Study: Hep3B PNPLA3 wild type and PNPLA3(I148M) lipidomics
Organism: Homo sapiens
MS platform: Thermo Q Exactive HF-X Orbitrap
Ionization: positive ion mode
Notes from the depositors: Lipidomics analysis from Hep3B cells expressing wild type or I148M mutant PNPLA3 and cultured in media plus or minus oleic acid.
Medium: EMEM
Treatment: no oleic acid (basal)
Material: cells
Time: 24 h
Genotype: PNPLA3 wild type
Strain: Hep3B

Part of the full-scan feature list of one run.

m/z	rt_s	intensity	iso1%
982.8432	1229	1.4e6	-
496.4205	1229	1.2e6	-
955.7760	1229	9.7e5	-
857.6991	1230	4.1e6	64
1660.4621	1230	3.1e6	88
1770.5587	1230	2.2e6	-
930.8260	1230	1.8e6	-
209.1886	1230	1.3e6	-
452.3946	1230	9.7e5	-
468.3890	1230	7.5e5	-
1629.4922	1231	6.7e6	107
246.1010	1231	9.3e5	-
565.5153	1232	4.1e6	34
929.7578	1232	2.0e6	69
867.7869	1232	1.7e6	-
829.7403	1232	1.4e6	-
843.8901	1232	1.2e6	-
524.4754	1232	9.8e5	-
1797.5844	1233	2.2e6	103
707.6062	1233	1.1e6	-
338.3413	1233	1.0e6	-
732.5502	1233	8.7e5	-
615.5339	1233	8.6e5	-
875.8395	1233	8.4e5	-
746.5626	1233	7.7e5	-
983.8033	1234	5.4e6	56
679.5660	1234	2.0e6	48
1836.6055	1234	1.7e6	-
1034.8737	1234	1.6e6	88
999.7768	1234	1.5e6	-
1823.6003	1234	1.4e6	142
419.3152	1234	1.3e6	-
919.7707	1234	1.3e6	-
717.6140	1234	1.1e6	-
1850.6224	1234	1.1e6	-
217.1045	1234	9.8e5	-
234.0971	1234	8.9e5	-
1054.8850	1234	7.3e5	-
672.5259	1234	6.7e5	-
973.7620	1235	6.2e6	86
